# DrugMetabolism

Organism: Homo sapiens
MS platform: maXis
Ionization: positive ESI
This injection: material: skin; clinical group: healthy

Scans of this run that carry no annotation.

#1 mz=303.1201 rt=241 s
m/z (Th)  RelativeIntensity
303.118  999
240.232  194
229.111  146
284.085  102
226.214  95
270.128  95
266.189  88
301.280  88
123.046  85
155.031  85
196.054  85
233.112  82
301.181  82
263.041  78
258.152  75
283.169  75
199.090  71
273.165  71
173.062  68
182.975  68
250.908  68
297.144  68
103.036  65
176.070  65
119.072  61
137.121  61
171.021  61
268.263  61
267.057  54

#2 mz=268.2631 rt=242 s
m/z (Th)  RelativeIntensity
268.264  999
249.155  33
202.112  27
138.132  23
168.086  23
99.073  23
203.105  23
105.025  22
195.145  22
263.082  21
251.192  20
205.157  19
233.174  19
126.097  19
151.065  18
165.154  18
131.071  17
167.113  17
231.069  17
231.151  17
125.083  16
131.001  16
207.051  15
211.200  14

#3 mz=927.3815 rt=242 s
m/z (Th)  RelativeIntensity
927.382  999
867.359  178
868.364  61
807.338  60
869.365  26
567.249  20
687.301  17
747.315  16
627.271  15
371.320  13
508.245  12
808.334  12
748.317  12
365.212  11
425.228  10
178.081  9
868.308  9
125.058  9
213.130  9
437.177  8
665.320  8
384.231  8
387.186  8
925.366  8
747.733  8
426.243  7
197.117  7
231.128  7
305.188  7
925.560  7
247.147  7
925.458  7
471.142  7
686.316  7
227.111  7
285.186  7

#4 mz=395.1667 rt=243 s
m/z (Th)  RelativeIntensity
395.166  999
263.128  199
393.313  195
393.231  174
337.163  158
369.191  155
393.261  146
215.093  121
257.088  121
386.069  115
239.029  109
275.094  105
335.214  105
299.280  102
306.174  102
155.069  99
214.091  96
375.236  90
387.200  90
229.017  87
351.157  87
111.075  81
226.148  81
229.140  81
337.125  78
358.211  78
123.117  74
124.042  74
233.151  74
119.043  71
223.149  71
227.129  71
271.074  68
278.057  68
360.275  68
378.289  68

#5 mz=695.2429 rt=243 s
m/z (Th)  RelativeIntensity
381.131  999
337.108  265
382.132  233
693.412  90
693.349  86
337.248  57
693.470  49
369.183  44
383.132  44
281.138  41
338.095  39
335.221  35
381.219  34
355.183  34
365.137  33
384.131  32
691.409  31
357.189  30
443.112  29
390.183  28
372.236  28
337.150  25
363.254  25
421.248  25
681.608  25
415.114  24
478.504  24
123.070  24
243.170  24
351.193  24
364.672  24
355.155  23
554.229  23
677.461  23
485.223  22
507.277  22

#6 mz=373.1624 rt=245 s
m/z (Th)  RelativeIntensity
373.162  999
268.264  279
269.264  130
371.275  72
149.060  62
150.046  38
207.066  36
133.110  35
239.036  35
277.217  34
353.265  33
157.083  32
364.206  32
181.081  31
368.919  31
324.327  30
357.225  30
309.227  29
209.156  28
222.118  28
196.108  27
201.142  27
217.117  27
328.697  26
197.078  25
254.964  25
269.967  25
272.160  25
306.137  25
149.012  24
231.118  24
285.105  24
327.230  24
335.159  24
369.746  24
93.065  23

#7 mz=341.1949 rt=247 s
m/z (Th)  RelativeIntensity
341.193  999
163.073  252
339.108  230
339.246  140
339.205  72
127.081  48
180.078  48
95.077  45
261.101  42
155.106  41
123.075  40
220.205  40
269.138  39
321.208  39
115.051  37
141.012  37
169.130  37
314.247  37
247.076  36
257.057  35
321.249  35
325.187  35
325.264  35
332.173  35
198.083  33
256.114  32
317.114  32
338.102  32
125.096  31
164.074  31
105.025  29
112.079  29
282.085  29
289.089  29
81.061  27
323.184  27

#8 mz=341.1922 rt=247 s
m/z (Th)  RelativeIntensity
341.194  999
163.072  537
339.252  305
339.109  237
233.196  172
151.109  148
105.028  139
339.217  113
285.133  110
339.175  98
98.100  89
178.100  89
303.221  89
209.033  80
205.046  77
133.099  74
136.917  74
161.058  74
172.156  74
184.137  71
211.133  71
317.156  71
181.119  68
251.130  68
105.065  65
125.096  65
179.106  62
269.133  62
300.994  62
307.190  62
155.009  59
155.107  59
147.068  56
199.109  56
299.171  56
337.891  56

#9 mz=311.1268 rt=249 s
m/z (Th)  RelativeIntensity
149.059  999
311.129  506
81.065  196
238.993  152
249.214  152
142.934  145
277.215  125
309.120  125
179.143  122
95.084  118
283.120  115
105.031  111
194.126  108
241.152  108
97.096  101
120.082  101
265.181  98
157.100  95
154.097  91
207.090  91
300.184  91
100.078  88
135.113  88
199.054  88
226.120  88
251.207  88
155.107  81
175.106  81
309.240  81
137.091  74
207.183  74
232.254  74
253.107  74
107.077  71
121.094  71
160.937  71

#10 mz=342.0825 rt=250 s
m/z (Th)  RelativeIntensity
149.057  999
105.029  885
283.026  860
265.016  144
238.999  132
285.027  130
342.084  126
284.028  107
150.060  103
163.072  98
340.115  76
267.017  68
212.986  55
106.034  55
281.032  54
220.989  52
182.974  34
200.981  29
257.008  28
230.994  23
282.031  21
266.010  21
269.010  20

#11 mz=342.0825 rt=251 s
m/z (Th)  RelativeIntensity
149.057  999
283.026  857
105.029  777
239.000  222
265.013  158
285.025  137
342.082  125
284.029  108
163.073  106
106.033  95
150.061  79
281.030  76
212.982  53
340.112  51
267.013  38
282.031  36
220.988  30
200.984  30
287.028  29
194.971  23
182.974  22

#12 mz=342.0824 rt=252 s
m/z (Th)  RelativeIntensity
149.057  999
105.029  851
283.025  729
265.015  194
163.074  158
239.000  128
284.030  122
342.083  101
150.060  88
182.973  87
212.982  74
285.029  73
340.112  64
220.989  60
281.027  54
106.032  53
200.986  51
267.018  50
257.014  41
263.021  33
282.025  29
151.066  24

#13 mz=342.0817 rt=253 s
m/z (Th)  RelativeIntensity
149.058  999
283.025  737
105.029  691
163.073  577
238.999  320
106.033  191
340.109  187
281.031  143
267.012  133
265.001  124
342.080  112
340.253  102
265.020  95
285.033  75
282.972  73
150.060  68
182.972  63
255.011  60
325.239  58
299.264  56
247.051  54
265.311  54
164.965  53
255.104  49
177.154  44
212.984  44
155.103  43
285.207  43
81.025  41
199.017  41
200.163  41
187.111  39
194.782  39
218.163  39
227.129  39
310.134  39

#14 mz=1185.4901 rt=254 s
m/z (Th)  RelativeIntensity
1185.490  999
1125.475  47
1065.449  34
1126.482  30
1005.423  28
1066.460  27
885.379  25
825.370  14
623.322  13
1067.446  12
945.408  10
826.374  10
946.371  10
1127.489  9
1131.120  9
705.326  9
325.189  8
645.344  8
766.352  8
1183.489  7
367.204  7
1006.434  7
313.185  7
547.331  7
194.124  6
503.287  6
908.315  6
1067.370  6
681.346  6
317.189  6
532.322  6
1097.127  6
149.063  6
290.157  6
307.169  6
568.210  6

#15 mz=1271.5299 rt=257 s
m/z (Th)  RelativeIntensity
1271.528  999
1211.500  74
1151.489  71
1212.510  42
1091.474  23
1152.484  17
1213.519  14
1031.443  13
972.439  11
1032.452  10
235.146  10
1267.548  9
1264.738  9
851.369  9
1214.527  9
671.082  9
1142.073  8
1269.436  7
1033.462  7
236.154  7
897.393  7
1237.409  7
284.157  7
539.328  7
1184.041  7
1220.460  7
1255.172  7
650.240  7
911.409  7
1092.473  7
1199.522  7
1212.721  7
196.121  6
498.197  6
1034.535  6
440.153  6

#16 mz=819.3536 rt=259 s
m/z (Th)  RelativeIntensity
819.352  999
759.341  80
461.223  63
639.290  56
817.397  56
507.335  47
760.355  42
501.279  41
441.261  38
644.234  38
655.280  38
265.154  37
699.314  37
815.826  37
385.681  36
517.281  36
567.242  35
401.201  34
512.377  34
521.378  34
579.234  34
817.503  34
196.139  33
461.284  33
368.218  32
459.252  32
816.505  32
189.097  31
575.617  31
611.190  31
769.462  31
347.117  30
369.192  30
553.074  30
583.277  30
659.274  30

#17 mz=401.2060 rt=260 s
m/z (Th)  RelativeIntensity
401.207  999
345.147  64
399.302  36
399.177  32
282.282  30
137.090  27
295.972  24
316.972  22
345.995  21
115.957  19
244.100  19
270.096  19
180.179  18
272.098  18
341.202  18
97.097  18
241.144  16
283.289  16
301.294  16
347.995  16
131.082  15
234.076  15
155.101  15
328.969  15
356.138  15
365.995  15
169.005  14
195.095  14
205.155  14
307.260  14
74.930  13
247.087  13
273.117  13
326.116  13
385.081  13
399.073  13

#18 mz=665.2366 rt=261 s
m/z (Th)  RelativeIntensity
351.121  999
337.105  717
352.126  258
338.108  158

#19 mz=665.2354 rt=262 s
m/z (Th)  RelativeIntensity
351.120  999
337.105  897
352.123  260
338.109  241
663.429  58
335.127  23
335.215  20
353.130  20

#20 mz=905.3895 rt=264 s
m/z (Th)  RelativeIntensity
905.392  999
845.373  143
591.310  69
473.250  54
491.746  54
345.201  52
505.250  52
470.165  50
599.369  50
335.265  48
655.887  48
675.319  48
167.070  47
643.426  47
493.656  44
96.046  42
341.055  42
901.399  42
239.149  41
331.265  41
398.253  41
545.210  41
662.786  41
683.307  41
580.368  40
693.785  40
545.268  38
700.284  38
819.458  38
380.076  37
836.660  37
885.593  37
902.511  37
903.435  37
903.523  37
104.102  35

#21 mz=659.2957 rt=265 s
m/z (Th)  RelativeIntensity
345.181  999
346.185  194
337.107  135
338.108  57
657.384  36
347.186  29
199.118  28
289.117  27
620.017  24
657.330  22

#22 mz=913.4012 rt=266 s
m/z (Th)  RelativeIntensity
913.400  999
357.145  164
853.392  93
415.209  87
911.432  85
197.129  75
347.264  67
712.330  67
355.203  66
252.178  62
549.225  62
603.329  62
172.113  60
211.204  58
359.218  58
378.202  58
441.235  58
911.509  58
143.082  56
233.103  56
459.319  56
725.266  56
157.097  54
337.103  54
507.321  54
855.399  54
295.166  52
297.171  52
373.167  52
563.701  52
596.308  52
175.018  50
291.176  50
473.195  50
733.344  50
754.445  50

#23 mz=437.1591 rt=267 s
m/z (Th)  RelativeIntensity
437.158  999
435.273  207
155.142  141
384.339  101
421.335  101
90.052  98
148.076  86
246.181  83
309.117  81
401.334  78
227.150  76
435.236  76
221.044  73
435.174  71
156.105  68
204.134  68
435.326  68
167.102  66
312.102  66
149.054  63
369.152  63
111.114  61
240.241  61
296.156  61
323.079  61
141.954  58
281.158  58
281.254  58
365.159  58
407.150  55
204.104  53
237.134  53
293.210  53
315.109  53
342.245  53
390.312  53

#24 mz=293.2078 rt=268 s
m/z (Th)  RelativeIntensity
293.206  999
238.104  276
182.040  209
164.027  131
266.098  99
259.156  96
221.086  93
291.189  87
175.144  81
275.171  81
99.039  78
248.210  78
273.185  78
274.107  75
150.125  73
168.076  73
223.128  73
149.023  70
146.096  64
107.084  61
178.119  61
128.958  55
196.996  52
247.262  52
259.194  49
259.870  49

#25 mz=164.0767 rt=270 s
m/z (Th)  RelativeIntensity
105.029  999
164.076  269

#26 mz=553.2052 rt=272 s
m/z (Th)  RelativeIntensity
553.204  999
551.321  167
333.096  85
551.659  74
551.566  65
149.057  47
550.323  33
188.099  17
89.057  17
233.079  16
550.987  16
177.111  15
550.827  13
550.072  12
550.382  12
537.340  11
494.250  10
193.087  10
210.111  10
433.214  10
550.645  9
334.089  9
540.814  9
112.072  9
165.087  9
211.129  8
390.197  8
431.171  8
493.247  8
155.111  8
247.207  8
523.264  8
388.306  7
105.029  7
133.060  7
194.083  7

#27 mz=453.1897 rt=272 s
m/z (Th)  RelativeIntensity
453.189  999
225.007  39
189.112  24
451.300  23
221.136  21
143.034  16
235.127  16
439.312  15
451.159  15
372.699  14
283.176  14
388.201  14
397.316  14
146.098  13
437.342  13
437.271  13
215.142  12
317.198  12
396.149  12
451.377  12
165.126  11
428.130  11
451.273  11
233.077  11
348.035  11
436.187  11
279.188  10
285.089  10
393.157  10
398.302  10
417.329  10
433.292  10
369.194  10
427.660  10
190.130  9
191.135  9

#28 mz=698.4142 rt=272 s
m/z (Th)  RelativeIntensity
698.409  999
696.418  180
696.753  145
696.070  82
188.099  48
399.183  44
221.138  39
133.082  33
232.126  33
166.087  28
495.255  28
309.190  28
134.087  27
204.072  27
695.391  26
333.708  25
537.795  25
353.177  24
356.224  22
353.226  22
695.446  22
177.111  21
397.214  21
273.187  20
391.236  20
209.110  19
426.217  19

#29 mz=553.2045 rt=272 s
m/z (Th)  RelativeIntensity
553.205  999
551.319  169
551.657  100
333.094  48
551.569  38
431.164  27
388.304  20
177.111  19
550.632  19
133.084  17
334.096  14
389.305  13
255.233  13
227.123  13
550.314  12
102.063  12
549.817  12
550.068  12
149.057  10
146.091  10
166.087  9
210.117  9
293.217  8
550.818  8
551.234  8
256.234  8
451.232  8
537.330  8
106.044  7
432.175  7
103.071  6
193.085  6
287.162  6
512.799  6
199.118  6
85.098  6

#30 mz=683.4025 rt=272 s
m/z (Th)  RelativeIntensity
683.401  999
366.141  279
365.136  256
337.104  173
338.110  162
681.748  116
680.462  87
681.393  73
177.111  65
89.054  64
367.145  60
133.082  49
339.112  45
680.360  42
117.087  32
407.206  32
210.117  31
681.470  30
166.087  27
279.818  25
333.215  24
168.103  22
188.103  22
144.073  22
405.907  21
221.142  21
232.131  21
276.155  21
333.722  20
679.461  20
289.188  18
274.224  17
311.201  17
367.880  17
199.123  16

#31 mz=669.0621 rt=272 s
m/z (Th)  RelativeIntensity
669.058  999
667.401  139
667.064  117
177.110  77
133.082  69
666.718  67
188.101  45
89.056  45
291.229  38
221.138  34
232.131  24
85.096  24
276.155  23
144.077  18
210.118  18
323.844  17
661.738  17
199.122  16
569.309  16
451.229  16
525.285  16
124.080  15
146.090  15
333.220  15
325.198  15
667.246  15
226.118  14
452.232  14
247.208  14
165.092  14
166.082  13
539.284  13
665.471  13
385.157  13
365.134  13

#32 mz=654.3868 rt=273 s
m/z (Th)  RelativeIntensity
654.384  999
652.723  118
652.386  118
652.043  99
133.083  90
353.176  71
89.056  69
337.105  66
177.110  56
188.101  48
365.134  39
335.166  36
144.075  35
291.233  32
407.208  30
85.096  29
451.233  29
155.098  25
276.159  24
166.093  23
265.156  23
337.167  22
289.188  20
221.127  20
495.262  20
178.113  19
354.174  19
127.145  19
651.353  19
209.117  18
298.160  17
333.219  16
646.735  16
639.372  16
134.086  15
336.170  15

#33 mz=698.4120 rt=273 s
m/z (Th)  RelativeIntensity
698.410  999
695.323  279
163.072  257
696.413  158
335.166  143
677.306  137
696.328  136
696.764  126
353.180  110
696.072  105
678.313  76
337.166  68
177.108  68
695.430  67
210.112  63
399.181  53
133.083  49
696.719  49
166.087  43
337.109  42
101.056  41
354.180  40
144.075  40
343.165  39
451.232  39
298.173  34
407.196  33
192.103  32
654.723  31
188.098  30
89.053  30
155.093  30
600.669  30
630.017  29
232.129  28
366.145  28

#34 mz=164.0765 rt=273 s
m/z (Th)  RelativeIntensity
105.030  999
164.077  354
106.033  102

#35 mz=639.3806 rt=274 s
m/z (Th)  RelativeIntensity
639.375  999
637.707  155
637.366  142
177.110  141
636.439  86
133.082  81
89.054  78
163.071  73
247.205  67
210.115  60
291.228  53
124.077  50
311.206  46
637.450  42
144.078  41
196.109  37
495.257  35
632.054  33
209.108  32
232.132  30
613.592  29
131.067  28
146.091  27
365.129  27
203.114  25
221.134  25
384.704  24
121.058  23
289.188  22
308.183  22
87.038  22
632.381  22
636.360  21
228.799  21
399.249  21
575.310  21

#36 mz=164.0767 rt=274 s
m/z (Th)  RelativeIntensity
105.029  999
164.077  352
106.033  115

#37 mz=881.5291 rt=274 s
m/z (Th)  RelativeIntensity
881.526  999
879.035  81
879.542  72
878.519  58
133.083  32
177.111  23
291.232  18
848.518  13
221.138  11
89.056  9
175.094  9
849.016  9
837.490  7
247.205  7
335.258  7
124.077  7
155.093  7
451.231  7
837.998  6
276.154  5
838.470  5
117.088  5
165.088  5
121.062  5
707.300  5

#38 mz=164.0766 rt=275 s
m/z (Th)  RelativeIntensity
105.029  999
164.076  312
106.033  108

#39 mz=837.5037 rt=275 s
m/z (Th)  RelativeIntensity
837.500  999
835.018  109
835.519  97
834.493  45
133.084  44
177.111  33
291.233  24
221.137  20
89.056  15
804.500  11
805.001  10
309.191  10
144.075  10
247.203  9
243.150  8
87.040  8
166.091  8
175.094  7
265.169  7
794.442  7
188.102  7
827.014  7
121.062  7
146.092  6
805.493  6
335.262  5
397.241  5
276.157  5

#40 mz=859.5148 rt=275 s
m/z (Th)  RelativeIntensity
859.513  999
857.031  92
857.533  80
133.082  48
856.503  45
177.111  41
89.055  36
247.208  30
199.125  21
826.497  16
291.230  15
124.078  14
87.040  12
188.102  12
827.013  12
221.137  12
232.129  10
407.201  10
166.089  10
855.567  10
131.065  8
727.407  8
265.162  8
335.259  8
309.192  7
683.910  7
165.090  7
856.571  7
271.154  7
218.119  7
175.096  7
849.517  7
254.146  7
117.089  6
155.097  6
219.123  6
